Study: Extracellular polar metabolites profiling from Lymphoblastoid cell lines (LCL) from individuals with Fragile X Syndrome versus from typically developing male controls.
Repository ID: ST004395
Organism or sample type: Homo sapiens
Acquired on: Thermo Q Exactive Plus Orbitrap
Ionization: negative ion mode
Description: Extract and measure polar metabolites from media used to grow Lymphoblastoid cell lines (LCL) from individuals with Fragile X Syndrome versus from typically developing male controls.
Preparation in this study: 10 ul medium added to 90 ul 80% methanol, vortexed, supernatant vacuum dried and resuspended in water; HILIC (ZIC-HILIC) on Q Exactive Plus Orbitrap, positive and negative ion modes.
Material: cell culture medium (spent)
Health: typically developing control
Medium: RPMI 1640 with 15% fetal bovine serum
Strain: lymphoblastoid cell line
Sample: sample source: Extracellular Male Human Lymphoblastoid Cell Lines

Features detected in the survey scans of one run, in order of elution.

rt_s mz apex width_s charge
260 229.130 2.7e5 10 -
260 157.076 7.6e4 23 -
260 92.928 6.3e4 39 -
260 114.055 5.6e4 13 -
260 351.076 5.3e4 52 1
260 291.099 4.7e4 30 -
261 117.020 1.9e5 6 -
261 84.019 7.3e4 6 -
261 154.061 7.0e4 13 -
261 152.082 5.8e4 9 -
261 71.012 5.3e4 9 -
261 137.054 5.2e4 6 -
261 189.089 5.0e4 6 -
261 72.008 4.9e4 7 -
261 112.003 4.8e4 6 -
261 164.065 4.8e4 7 -
261 141.029 4.7e4 6 -
263 110.974 4.3e5 16 -
263 131.070 7.0e4 24 -
263 195.113 4.6e4 10 -
264 463.085 5.9e4 11 -
265 220.101 3.1e5 35 -
265 110.999 6.4e4 136 -
265 170.996 5.4e4 10 -
267 117.033 4.5e5 14 1
267 400.054 4.7e4 19 -
268 281.099 3.4e5 27 -
268 217.108 1.8e5 33 -
268 195.033 6.3e4 10 -
268 208.061 5.8e4 9 -
268 116.070 5.2e4 29 -
269 407.037 1.2e5 27 -
270 146.081 1.5e5 23 -
270 247.072 8.5e4 25 -
270 240.085 6.6e4 21 -
270 192.066 5.8e4 16 -
270 370.108 4.8e4 4 -
271 390.029 1.8e5 25 -
271 570.213 1.2e5 20 -
271 408.106 1.2e5 20 -
271 322.077 1.2e5 25 -
271 478.982 9.7e4 23 -
271 449.033 9.6e4 24 1
271 94.037 5.9e4 24 -
271 307.136 5.5e4 6 -
271 321.081 4.7e4 14 -
271 352.105 8.9e4 26 -
271 391.023 5.6e4 21 -
273 305.097 1.1e5 25 -
273 307.127 1.0e5 7 -
273 103.998 7.2e4 41 -
273 126.018 5.5e4 7 -
273 108.044 5.2e4 7 -
273 219.101 5.0e4 14 -
273 82.016 4.8e4 10 -
273 256.084 4.7e4 14 -
273 158.126 4.6e4 6 -
273 452.030 4.1e5 27 -
273 220.107 9.5e4 14 -
273 422.003 9.2e4 21 1
273 344.025 9.0e4 27 -
274 137.071 3.0e5 29 -
274 94.003 2.7e5 9 -
274 158.046 2.5e5 13 -
274 156.056 2.0e5 13 -
274 117.020 2.0e5 9 -
274 307.094 1.9e5 26 -
274 89.013 1.8e5 27 -
274 307.098 1.6e5 26 -
274 211.073 1.4e5 26 -
274 147.030 1.4e5 14 -
274 437.214 1.3e5 19 -
274 98.035 1.2e5 13 -
274 176.057 1.1e5 9 -
274 143.035 1.1e5 11 -
274 435.064 9.9e4 14 -
274 185.046 9.0e4 31 -
274 158.054 8.8e4 26 -
274 170.046 8.6e4 11 -
274 319.598 8.4e4 27 2
274 121.059 8.3e4 11 -
274 115.029 8.3e4 24 -
274 79.029 8.2e4 19 -
274 218.068 8.1e4 6 -
274 203.057 7.8e4 29 -
274 725.194 7.8e4 23 -
274 118.003 7.6e4 14 -
274 219.088 6.9e4 29 -
274 147.055 6.6e4 13 -
274 139.014 6.6e4 19 -
274 231.141 5.8e4 25 -
274 220.083 5.5e4 7 -
274 215.057 5.5e4 11 -
274 474.981 5.0e4 20 -
274 455.076 4.6e4 25 1
275 243.081 3.1e5 19 -
275 265.075 1.7e5 19 -
275 215.049 1.0e5 20 -
275 146.046 7.1e4 9 -
275 476.981 7.1e4 27 -
275 208.061 5.9e4 16 -
275 288.109 5.8e4 15 -
275 374.088 5.1e4 39 -
275 128.053 5.0e4 9 -
276 677.294 7.9e4 23 -
277 82.953 2.8e5 19 -
277 233.093 1.3e5 25 -
277 526.223 1.1e5 19 1
277 84.950 1.0e5 19 -
277 151.006 9.9e4 31 -
277 76.778 6.9e4 27 -
277 477.983 6.2e4 23 -
277 218.114 6.2e4 6 -
277 387.032 5.8e4 23 -
277 437.060 5.0e4 11 -
277 123.044 4.9e4 7 -
277 615.232 1.7e5 18 1
277 687.202 1.1e5 44 -
277 323.107 9.9e4 33 -
278 373.084 2.6e5 36 -
278 117.054 1.8e5 23 -
278 162.055 8.7e4 46 -
278 192.066 8.2e4 31 -
279 475.982 7.8e4 26 -
280 213.089 3.3e5 13 -
280 88.039 2.3e5 31 -
280 307.127 1.2e5 4 -
280 182.046 1.1e5 13 -
280 205.072 1.1e5 33 -
280 192.048 1.0e5 31 -
280 329.094 9.6e4 31 -
280 187.073 9.0e4 11 -
280 148.062 8.9e4 6 -
280 197.082 8.5e4 13 -
280 172.051 8.3e4 11 -
280 244.084 7.9e4 20 -
280 84.027 7.4e4 19 -
280 180.077 6.9e4 13 -
280 217.073 6.7e4 11 -
280 170.071 6.2e4 9 -
280 190.061 6.1e4 20 -
280 96.044 5.8e4 9 -
280 353.049 5.6e4 4 -
280 122.024 5.5e4 31 -
280 207.088 5.2e4 10 -
280 141.029 5.2e4 7 -
280 135.038 5.1e4 17 -
280 84.019 5.0e4 6 -
280 153.066 4.9e4 6 -
280 472.983 6.8e4 23 -
281 518.127 2.0e5 11 1
281 117.019 1.6e5 6 -
281 76.003 1.5e5 7 -
281 144.102 9.8e4 16 -
281 163.039 8.5e4 17 -
281 115.014 8.4e4 7 -
281 137.046 8.3e4 7 -
281 164.057 7.5e4 24 -
281 193.072 7.4e4 21 -
281 226.109 7.3e4 6 -
281 149.054 6.5e4 24 -
281 144.019 5.6e4 21 -
281 254.104 4.9e4 10 -
281 261.106 6.1e4 33 -
281 533.053 5.3e4 26 1
283 342.097 3.1e5 56 2
283 414.098 7.5e4 17 -
284 176.071 1.4e5 43 -
284 453.024 8.5e4 25 -
284 158.126 4.8e4 21 -
284 158.060 4.8e4 7 -
285 168.013 1.4e5 19 -
285 110.999 6.6e4 16 -
287 135.044 1.3e5 23 -
287 226.035 6.4e4 16 -
287 218.068 6.4e4 17 -
288 169.061 2.2e5 16 -
288 196.028 1.7e5 16 -
288 105.988 5.3e4 26 -
288 114.037 5.0e4 26 -
288 110.974 4.7e4 7 -
290 211.976 1.0e5 10 -
290 176.057 7.9e4 13 -
291 134.893 4.6e5 29 -
291 115.002 8.2e4 20 -
291 187.073 7.1e4 10 -
291 170.046 7.1e4 16 -
291 215.093 7.0e4 10 -
291 119.043 6.7e4 10 -
291 126.055 6.4e4 21 -
291 189.041 5.8e4 9 -
291 112.998 5.4e4 30 -
291 155.045 5.2e4 10 -
291 153.066 5.2e4 9 -
291 146.024 5.0e4 17 -
291 71.012 5.0e4 7 -
291 189.089 4.8e4 10 -
293 263.023 3.4e5 14 -
293 326.125 1.8e5 17 1
293 607.224 7.3e4 27 -
